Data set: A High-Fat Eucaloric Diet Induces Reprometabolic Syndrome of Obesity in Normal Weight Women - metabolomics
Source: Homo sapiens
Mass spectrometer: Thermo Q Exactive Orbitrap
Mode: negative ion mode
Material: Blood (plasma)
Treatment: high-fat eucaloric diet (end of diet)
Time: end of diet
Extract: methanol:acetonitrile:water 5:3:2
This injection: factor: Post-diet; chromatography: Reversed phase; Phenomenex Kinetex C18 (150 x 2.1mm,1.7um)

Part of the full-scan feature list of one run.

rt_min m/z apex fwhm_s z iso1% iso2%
2.55 239.202 1.3e5 4 - - -
2.55 137.071 1.3e5 10 - - -
2.55 295.143 1.2e5 5 - - -
2.55 207.088 1.1e5 33 - - -
2.55 186.086 1.1e5 12 - - -
2.55 267.100 1.0e5 27 - - -
2.55 255.136 9.9e4 11 - - -
2.55 317.127 9.7e4 2 - - -
2.55 135.038 9.6e4 9 - - -
2.55 189.097 9.3e4 6 - - -
2.55 332.138 8.5e4 9 - - -
2.55 253.096 8.3e4 11 - - -
2.55 244.120 8.1e4 3 - - -
2.55 320.138 7.5e4 2 - - -
2.55 112.039 7.4e4 3 - - -
2.55 164.093 7.4e4 3 - - -
2.55 211.081 7.0e4 4 - - -
2.55 188.082 6.9e4 3 - - -
2.55 128.024 6.8e4 3 - - -
2.55 254.105 6.5e4 3 - - -
2.56 119.035 3.5e5 2 - - -
2.56 226.110 2.7e5 4 - - -
2.56 139.050 1.8e5 16 - - -
2.56 163.098 1.5e5 15 - - -
2.56 148.087 1.5e5 3 - - -
2.56 213.078 1.3e5 10 - - -
2.56 205.966 1.2e5 14 - - -
2.56 124.058 1.1e5 32 - - -
2.56 284.127 1.0e5 23 - - -
2.56 100.003 9.7e4 18 - - -
2.56 106.069 9.0e4 10 - - -
2.56 580.360 8.9e4 46 - - -
2.56 139.061 8.9e4 12 - - -
2.56 688.582 8.8e4 18 - - -
2.56 228.108 8.2e4 6 - - -
2.56 217.109 8.1e4 5 - - -
2.56 185.070 7.4e4 6 - - -
2.56 373.278 7.1e4 8 - - -
2.56 156.944 6.2e4 4 - - -
2.57 87.839 1.0e5 4 - - -
2.57 443.317 9.0e4 4 - - -
2.57 201.906 1.0e5 5 - - -
2.57 157.086 8.6e4 3 - - -
2.59 597.369 3.2e5 21 - - -
2.59 579.358 2.6e5 30 - - -
2.59 687.579 1.7e5 19 - - -
2.59 507.191 1.1e5 18 - - -
2.59 481.303 1.0e5 24 - - -
2.59 534.355 9.8e4 15 - - -
2.59 347.263 9.5e4 23 - - -
2.59 194.905 8.9e4 27 - - -
2.59 473.385 7.4e4 2 - - -
2.59 84.725 6.9e4 25 - - -
2.59 451.292 6.3e4 8 - - -
2.59 828.577 6.0e4 2 - - -
2.59 403.325 1.9e5 47 - - -
2.59 611.330 1.5e5 14 1 44 -
2.59 256.846 1.1e5 14 - - -
2.59 793.551 1.1e5 26 - - -
2.59 392.283 1.0e5 6 - - -
2.59 858.528 8.8e4 2 - - -
2.59 101.034 8.8e4 18 - - -
2.59 750.544 8.6e4 9 - - -
2.59 399.275 8.5e4 1 - - -
2.59 176.065 7.3e4 11 - - -
2.59 111.038 7.1e4 4 - - -
2.59 93.824 6.6e4 8 - - -
2.59 87.951 6.3e4 2 - - -
2.59 106.046 6.1e4 3 - - -
2.60 132.899 9.0e4 12 - - -
2.60 129.029 5.8e4 3 - - -
2.60 285.111 9.1e4 7 - - -
2.60 235.074 8.8e4 32 - - -
2.60 105.018 7.9e4 8 - - -
2.61 119.035 3.1e5 2 - - -
2.62 317.127 9.7e4 2 - - -
2.62 228.108 7.3e4 2 - - -
2.62 206.104 6.7e4 2 - - -
2.62 271.095 6.2e4 2 - - -
2.63 135.894 1.8e5 18 - - -
2.63 140.939 9.7e4 5 - - -
2.63 230.068 8.0e4 11 - - -
2.63 473.385 7.8e4 3 - - -
2.63 141.020 7.7e4 8 - - -
2.63 281.116 6.9e4 6 - - -
2.63 217.109 6.8e4 4 - - -
2.63 212.069 6.4e4 3 - - -
2.63 119.035 3.4e5 1 - - -
2.63 109.003 7.4e4 5 - - -
2.63 121.003 6.2e4 4 - - -
2.64 273.208 1.5e5 2 - - -
2.64 295.189 1.3e5 2 - - -
2.64 149.071 6.9e4 6 - - -
2.64 557.497 2.1e5 2 1 47 -
2.65 598.371 1.3e5 25 - - -
2.65 465.359 8.3e4 3 - - -
2.65 831.676 7.6e4 3 - - -
2.65 469.292 7.5e4 2 - - -
2.65 721.482 7.0e4 2 - - -
2.65 132.922 6.6e4 10 - - -
2.65 87.951 5.7e4 2 - - -
2.65 311.296 1.2e5 5 - - -
2.65 295.143 9.1e4 8 - - -
2.65 149.035 5.8e4 3 - - -
2.66 661.491 1.2e5 1 - - -
2.67 299.223 3.8e5 2 - - -
2.67 583.513 3.5e5 2 1 54 -
2.67 321.205 1.9e5 2 - - -
2.67 511.401 9.5e4 2 - - -
2.67 186.041 7.9e4 7 - - -
2.67 299.099 6.8e4 6 - - -
2.67 181.072 6.2e4 3 - - -
2.67 612.332 6.2e4 2 - - -
2.68 239.060 1.5e5 3 - - -
2.70 160.934 1.7e5 24 - - -
2.70 136.070 6.6e4 8 - - -
2.70 243.100 3.8e5 16 - - -
2.70 197.083 3.2e5 5 - - -
2.70 175.098 2.1e5 8 - - -
2.70 219.088 1.6e5 36 - - -
2.70 246.099 1.4e5 3 - - -
2.70 217.854 1.4e5 12 - - -
2.70 256.096 1.1e5 2 - - -
2.70 232.120 1.0e5 21 - - -
2.70 317.127 1.0e5 4 - - -
2.70 205.109 9.9e4 3 - - -
2.70 185.070 9.4e4 3 - - -
2.70 534.355 8.8e4 4 - - -
2.70 140.939 8.7e4 17 - - -
2.70 211.081 8.3e4 10 - - -
2.70 294.148 8.2e4 3 - - -
2.70 185.066 8.2e4 2 - - -
2.70 320.138 8.1e4 3 - - -
2.70 228.108 7.6e4 3 - - -
2.70 220.084 7.4e4 1 - - -
2.70 253.096 7.3e4 3 - - -
2.70 240.108 7.1e4 2 - - -
2.70 206.104 6.3e4 3 - - -
2.71 611.384 1.0e5 8 - - -
2.71 256.132 9.6e4 8 - - -
2.71 141.066 7.1e4 15 - - -
2.71 212.069 7.1e4 4 - - -
2.71 273.111 6.5e4 8 - - -
2.71 379.159 1.6e5 1 - - -
2.71 463.344 1.1e5 4 - - -
2.71 67.727 9.5e4 2 - - -
2.71 234.099 5.3e4 2 - - -
2.72 329.249 2.4e5 2 - - -
2.72 581.456 2.0e5 2 - - -
2.72 69.808 2.0e5 2 - - -
2.72 361.236 1.5e5 3 - - -
2.72 255.136 8.1e4 4 - - -
2.72 254.105 6.5e4 2 - - -
2.72 419.151 1.2e5 2 - - -
2.72 309.122 8.6e4 10 - - -
2.72 389.284 8.3e4 6 - - -
2.72 724.530 7.6e4 8 - - -
2.72 87.951 6.4e4 15 - - -
2.72 182.056 5.4e4 3 - - -
2.73 392.283 1.1e5 8 - - -
2.73 593.374 9.9e4 25 - - -
2.73 389.336 9.5e4 34 - - -
2.73 614.359 8.4e4 9 - - -
2.73 749.533 7.9e4 8 - - -
2.73 115.075 6.2e4 8 - - -
2.73 146.965 4.9e4 2 - - -
2.74 746.514 7.0e4 4 - - -
2.74 87.839 1.3e5 3 - - -
2.74 375.319 1.3e5 9 - - -
2.74 184.915 1.0e5 12 - - -
2.74 750.544 9.9e4 16 - - -
2.74 816.578 9.6e4 6 - - -
2.74 537.417 9.2e4 5 - - -
2.74 786.509 7.5e4 3 - - -
2.74 111.038 7.3e4 6 - - -
2.74 481.303 6.3e4 2 - - -
2.74 534.354 6.3e4 5 - - -
2.74 93.824 5.4e4 8 - - -
2.75 513.238 6.2e4 2 - - -
2.76 154.061 1.4e5 36 - - -
2.76 234.099 5.1e4 2 - - -
2.76 299.259 1.3e5 9 - - -
2.76 154.040 8.3e4 1 - - -
2.76 858.527 6.7e4 6 - - -
2.76 465.359 6.3e4 3 - - -
2.76 828.577 6.3e4 2 - - -
2.76 294.111 5.8e4 3 - - -
2.76 92.013 5.6e4 2 - - -
2.79 612.332 7.6e4 7 - - -
2.80 87.839 1.0e5 2 - - -
2.80 119.035 3.6e5 3 - - -
2.80 199.098 1.9e5 7 - - -
2.80 174.086 1.3e5 3 - - -
2.80 244.084 1.1e5 23 - - -
2.80 389.289 9.4e4 1 - - -
2.80 126.066 8.7e4 11 - - -
2.80 221.104 8.0e4 14 - - -
2.80 285.111 7.2e4 6 - - -
2.80 163.069 6.4e4 3 - - -
2.80 128.024 6.3e4 4 - - -
